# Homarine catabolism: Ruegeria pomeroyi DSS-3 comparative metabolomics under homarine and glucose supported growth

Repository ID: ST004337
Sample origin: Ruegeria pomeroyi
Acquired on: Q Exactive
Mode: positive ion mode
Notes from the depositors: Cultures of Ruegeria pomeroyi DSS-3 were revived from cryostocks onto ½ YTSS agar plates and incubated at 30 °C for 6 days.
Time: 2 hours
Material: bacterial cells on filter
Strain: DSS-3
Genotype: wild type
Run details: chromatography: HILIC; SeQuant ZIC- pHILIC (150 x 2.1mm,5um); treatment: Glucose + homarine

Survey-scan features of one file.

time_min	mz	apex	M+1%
4.50	153.091	1.7e4	-
4.50	220.118	1.6e4	-
4.53	133.084	2.2e4	-
4.55	319.055	3.8e4	-
4.55	134.090	3.5e4	-
4.55	66.035	3.0e4	-
4.55	182.109	1.8e4	-
4.55	180.096	1.7e4	-
4.55	136.102	1.5e4	-
4.56	179.162	3.1e4	-
4.56	133.064	2.1e4	-
4.58	81.045	1.2e5	-
4.58	162.076	7.3e4	-
4.58	115.087	5.1e4	-
4.58	225.196	1.6e4	-
4.59	377.146	3.5e4	-
4.59	117.103	1.7e4	-
4.59	340.348	1.6e4	-
4.63	135.097	7.3e4	-
4.66	192.052	5.1e4	-
4.66	318.300	1.7e4	-
4.66	130.050	1.6e4	-
4.67	133.064	2.4e4	-
4.67	102.055	1.9e4	-
4.67	371.363	1.6e4	-
4.69	167.084	4.4e4	-
4.71	214.034	2.2e4	-
4.74	226.069	1.9e4	-
4.77	405.135	7.0e4	-
4.77	382.150	2.1e4	-
4.79	234.060	3.3e4	-
4.79	284.124	1.8e4	-
4.79	398.374	1.7e4	-
4.80	133.064	2.4e4	-
4.80	482.405	1.6e4	-
4.82	112.062	5.6e4	-
4.82	170.060	3.7e4	-
4.82	213.081	1.8e4	-
4.83	145.986	2.6e4	-
4.85	120.056	1.9e4	-
4.85	145.142	1.7e4	-
4.86	212.078	1.8e5	-
4.86	269.101	7.6e4	-
4.86	86.097	3.3e4	-
4.86	610.184	1.8e4	-
4.86	209.154	1.7e4	-
4.88	60.065	1.7e5	-
4.88	152.071	1.4e5	-
4.88	151.123	2.1e4	-
4.88	383.218	1.6e4	-
4.90	275.086	1.6e4	-
4.91	273.089	1.3e5	-
4.91	245.088	2.3e4	-
4.91	172.153	1.5e4	-
4.93	479.192	2.0e4	-
4.93	94.053	1.6e4	-
4.93	478.865	1.6e4	-
4.94	257.113	5.7e4	-
4.94	158.154	2.6e4	-
4.94	133.063	2.4e4	-
4.94	104.107	2.3e4	-
4.94	423.183	1.8e4	-
4.94	364.342	1.6e4	-
4.96	97.077	1.6e5	-
4.96	140.082	1.2e5	-
4.96	89.072	8.4e4	-
4.96	117.066	6.5e4	-
4.96	128.082	6.4e4	-
4.96	154.098	5.7e4	-
4.96	139.098	5.5e4	-
4.96	136.087	5.5e4	-
4.96	126.103	4.4e4	-
4.96	170.093	4.3e4	-
4.96	152.082	3.3e4	-
4.96	131.082	2.8e4	-
4.96	138.103	2.1e4	-
4.99	144.138	1.8e5	-
4.99	62.061	1.5e5	-
4.99	270.109	5.3e4	-
4.99	420.332	2.4e4	-
4.99	162.009	2.2e4	-
4.99	274.092	1.9e4	-
4.99	183.102	1.6e4	-
5.00	245.095	2.1e4	-
5.00	272.258	1.8e4	-
5.00	242.158	1.7e4	-
5.00	244.191	1.6e4	-
5.02	80.949	1.9e4	-
5.02	212.165	1.6e4	-
5.05	137.065	1.7e5	-
5.05	139.050	2.0e4	-
5.05	304.285	1.7e4	-
5.07	119.036	2.0e4	-
5.07	340.268	1.6e4	-
5.08	137.059	6.6e4	-
5.08	141.047	4.0e4	-
5.10	278.903	2.3e4	-
5.10	120.102	1.8e4	-
5.10	202.217	1.7e4	-
5.11	128.131	6.2e4	-
5.11	367.332	2.3e4	-
5.11	220.170	1.6e4	-
5.13	240.171	1.9e4	-
5.16	396.395	2.4e4	-
5.16	162.128	2.1e4	-
5.18	188.128	1.9e4	-
5.21	197.129	2.2e4	-
5.21	227.164	1.6e4	-
5.22	155.118	2.2e4	-
5.26	140.959	2.4e4	-
5.26	394.353	2.0e4	-
5.27	191.164	1.6e4	-
5.29	128.131	1.2e5	-
5.29	91.055	5.1e4	-
5.29	89.060	1.7e4	-
5.33	103.055	1.9e5	10
5.35	107.050	3.2e4	-
5.35	210.050	2.5e4	-
5.35	135.067	2.2e4	-
5.37	122.072	1.9e5	-
5.37	137.082	1.9e5	-
5.37	128.131	1.4e5	-
5.37	151.098	1.3e5	-
5.37	154.098	1.2e5	-
5.37	136.087	1.2e5	-
5.37	84.056	1.2e5	-
5.37	126.066	1.1e5	-
5.37	123.067	1.1e5	-
5.37	102.067	9.5e4	-
5.37	117.066	9.0e4	-
5.37	155.093	8.6e4	-
5.37	99.067	8.6e4	-
5.37	179.093	7.4e4	-
5.37	164.093	7.2e4	-
5.37	149.082	7.0e4	-
5.37	163.098	6.8e4	-
5.37	152.082	6.5e4	-
5.37	100.051	6.4e4	-
5.37	170.092	6.2e4	-
5.37	128.082	6.1e4	-
5.37	131.082	5.9e4	-
5.37	156.077	5.9e4	-
5.37	165.077	5.8e4	-
5.37	126.103	5.6e4	-
5.37	145.097	5.5e4	-
5.37	116.082	5.3e4	-
5.37	178.109	5.2e4	-
5.37	169.109	5.2e4	-
5.37	220.119	5.2e4	-
5.37	108.056	4.9e4	-
5.37	181.109	4.7e4	-
5.37	194.104	4.7e4	-
5.37	208.119	4.7e4	-
5.37	193.109	4.3e4	-
5.37	153.077	3.9e4	-
5.37	175.098	3.7e4	-
5.37	197.104	3.7e4	-
5.37	206.104	3.7e4	-
5.37	195.088	3.6e4	-
5.37	139.087	3.4e4	-
5.37	219.099	3.2e4	-
5.37	142.061	3.2e4	-
5.37	165.114	3.1e4	-
5.37	138.077	2.8e4	-
5.37	143.082	2.8e4	-
5.37	134.071	2.8e4	-
5.37	202.109	2.8e4	-
5.37	158.093	2.7e4	-
5.37	164.082	2.6e4	-
5.37	157.097	2.6e4	-
5.37	146.093	2.4e4	-
5.37	155.082	2.0e4	-
5.37	182.093	1.9e4	-
5.37	204.124	1.9e4	-
5.37	424.363	1.9e4	-
5.37	132.077	1.8e4	-
5.38	139.098	1.4e5	-
5.38	85.077	1.0e5	-
5.38	217.120	7.1e4	-
5.38	115.087	5.8e4	-
5.38	176.093	5.0e4	-
5.38	150.103	4.8e4	-
5.38	180.088	3.9e4	-
5.38	129.102	3.2e4	-
5.38	113.082	3.0e4	-
5.38	182.103	2.8e4	-
5.38	142.098	2.7e4	-
5.38	144.077	2.7e4	-
5.38	168.077	2.5e4	-
5.38	233.113	2.3e4	-
5.38	205.108	2.1e4	-
5.38	100.087	1.9e4	-
5.38	150.066	1.9e4	-
5.40	207.113	3.4e4	-
5.40	404.218	2.2e4	-
5.40	72.045	1.6e4	-
5.40	360.180	1.6e4	-
5.41	127.125	4.7e4	-
5.41	149.060	4.2e4	-
5.41	131.049	3.3e4	-
5.41	129.135	1.9e4	-
5.43	335.158	1.6e4	-
5.43	167.107	1.5e4	-
5.44	244.064	4.7e4	-
5.44	123.081	3.3e4	-
5.44	186.222	2.5e4	-
5.46	110.060	4.6e4	-
5.46	365.316	1.7e4	-
5.46	93.070	1.6e4	-
5.47	173.130	4.3e4	-
5.47	318.300	1.6e4	-
5.49	493.327	2.5e4	-
5.49	302.148	2.0e4	-
5.49	189.123	1.7e4	-
5.49	225.196	1.7e4	-
5.51	537.166	2.8e4	-
5.52	172.097	2.2e4	-
5.52	257.150	1.8e4	-
5.55	275.175	2.3e4	-
5.57	142.061	3.0e4	-
5.57	158.093	2.4e4	-
5.57	154.044	1.6e4	-
5.58	124.087	1.2e5	-
5.58	155.093	7.0e4	-
5.58	217.120	5.2e4	-
5.58	99.075	4.8e4	-
5.58	98.091	4.0e4	-
5.58	197.103	2.6e4	-
5.58	188.093	2.3e4	-
5.58	146.093	2.1e4	-
5.58	162.111	2.1e4	-
5.58	262.143	2.1e4	-
5.58	187.108	1.7e4	-
5.60	174.186	2.0e4	-
5.60	330.060	1.8e4	-
5.62	112.062	6.9e4	-
5.62	96.056	4.1e4	-
5.62	121.089	1.7e4	-
5.63	220.133	8.6e4	-
5.63	371.327	2.5e4	-
5.63	380.337	2.4e4	-
5.63	152.107	2.2e4	-
5.63	91.042	1.9e4	-
5.63	99.045	1.8e4	-
5.63	438.379	1.8e4	-
5.65	166.098	4.6e4	-
5.65	244.264	3.8e4	-
5.65	120.056	2.8e4	-
5.65	191.093	2.7e4	-
5.65	610.184	2.4e4	-
5.65	199.169	2.2e4	-
5.65	130.050	2.1e4	-
5.65	161.082	2.1e4	-
5.65	194.129	1.6e4	-
5.65	210.059	1.5e4	-
5.66	123.067	1.6e5	-
5.66	102.067	1.6e5	-
5.66	151.098	1.5e5	-
5.66	85.077	1.5e5	-
5.66	136.087	1.5e5	-
5.66	114.067	1.3e5	-
5.66	154.097	1.3e5	-
5.66	99.067	1.0e5	-
5.66	164.093	1.0e5	-
5.66	241.155	9.4e4	-
5.66	152.082	9.0e4	-
5.66	169.109	8.9e4	-
5.66	149.082	8.3e4	-
5.66	156.077	7.7e4	-
5.66	108.056	7.6e4	-
5.66	131.082	6.4e4	-
5.66	138.103	6.4e4	-
5.66	181.108	6.4e4	-
5.66	208.119	6.1e4	-
5.66	130.098	6.1e4	-
5.66	153.077	5.8e4	-
5.66	194.104	5.7e4	-
5.66	150.103	5.5e4	-
5.66	176.093	5.4e4	-
5.66	193.109	5.4e4	-
5.66	180.088	5.4e4	-
5.66	116.082	5.3e4	-
5.66	167.093	5.2e4	-
5.66	178.109	5.0e4	-
5.66	152.093	4.7e4	-
5.66	135.067	4.0e4	-
5.66	182.092	3.4e4	-
5.66	148.087	3.1e4	-
5.66	168.077	2.9e4	-
5.66	134.097	2.9e4	-
5.66	184.108	2.8e4	-
5.66	124.051	2.6e4	-
5.66	316.285	2.3e4	-
5.66	173.082	2.2e4	-
5.66	183.124	1.9e4	-
5.66	398.374	1.7e4	-
5.68	220.119	4.8e4	-
5.68	219.099	3.4e4	-
5.68	195.088	3.1e4	-
5.68	392.288	3.0e4	-
5.68	159.077	2.3e4	-
5.68	278.203	1.6e4	-
5.70	164.136	2.4e4	-
5.70	371.363	1.8e4	-
5.71	209.092	2.9e4	-
5.71	226.819	2.8e4	-
5.71	136.076	2.4e4	-
5.73	161.107	1.6e5	-
5.73	148.097	5.1e4	-
5.73	400.244	4.1e4	-
5.73	391.961	3.6e4	-
5.73	133.064	3.3e4	-
5.73	187.083	2.8e4	-
5.73	182.118	2.6e4	-
5.73	76.076	2.5e4	-
5.74	492.324	7.9e4	-
5.74	140.985	2.9e4	-
5.74	112.112	2.8e4	-
5.74	101.060	2.6e4	-
5.74	282.191	2.5e4	-
5.76	140.143	6.8e4	-
5.76	128.107	3.0e4	-
5.76	242.158	2.9e4	-
5.77	127.073	6.3e4	-
5.77	170.060	5.2e4	-
5.77	141.105	4.8e4	-
5.77	475.297	3.3e4	-
5.77	62.983	3.2e4	-
5.77	182.048	2.5e4	-
5.79	136.022	3.0e4	-
5.79	211.169	2.2e4	-
5.80	250.178	2.7e4	-
5.82	127.087	1.9e5	-
5.82	138.066	1.7e5	-
5.82	108.056	1.7e5	-
5.82	99.056	1.7e5	-
5.82	100.051	1.6e5	-
5.82	115.087	1.6e5	-
5.82	128.082	1.5e5	-
5.82	165.077	1.5e5	-
5.82	111.056	1.4e5	-
5.82	111.092	1.4e5	-
5.82	126.103	1.1e5	-
5.82	232.119	1.1e5	-
5.82	139.087	1.1e5	-
5.82	103.087	1.1e5	-
5.82	130.098	1.1e5	-
5.82	144.077	7.3e4	-
5.82	151.087	5.1e4	-
5.82	69.045	5.0e4	-
5.82	99.092	4.9e4	-
5.82	96.056	4.9e4	-
5.82	139.050	3.7e4	-
5.82	130.061	3.7e4	-
5.82	120.056	3.6e4	-
5.83	166.072	1.3e5	-
5.83	175.123	9.6e4	-
5.83	90.056	5.9e4	-
5.83	256.264	4.7e4	-
5.83	332.185	2.3e4	-
5.85	111.067	4.7e4	-
5.85	127.061	3.9e4	-
5.85	243.207	3.3e4	-
5.85	469.938	2.7e4	-
5.87	277.199	1.6e5	-
5.87	400.888	4.2e4	-
5.88	536.166	6.6e4	-
5.88	277.095	5.3e4	-
5.88	93.045	3.7e4	-
5.90	141.510	7.6e4	-
5.90	105.045	7.3e4	-
5.90	138.055	4.9e4	-
5.90	104.037	4.6e4	-
5.90	67.042	4.3e4	-
5.91	152.057	1.3e5	-
5.91	93.041	9.6e4	-
5.91	127.073	7.6e4	-
5.91	339.264	7.0e4	-
5.91	102.128	5.0e4	-
5.95	141.162	7.6e4	-
5.95	228.069	7.2e4	-
5.95	198.149	6.4e4	-
5.95	384.359	5.1e4	-
5.95	234.185	3.5e4	-
5.96	298.115	1.7e5	-
5.96	96.045	1.2e5	-
5.96	137.107	3.8e4	-
5.98	81.045	1.5e5	-
5.98	78.035	7.8e4	-
5.98	161.096	6.6e4	-
5.99	336.326	4.8e4	-
6.01	141.043	1.1e5	-
6.01	96.077	7.1e4	-
6.01	128.028	5.5e4	-
6.01	148.112	4.2e4	-
6.02	290.269	6.5e4	-
6.02	144.081	6.4e4	-
6.02	104.107	3.7e4	-
6.04	111.092	1.9e5	-
6.04	169.108	1.7e5	-
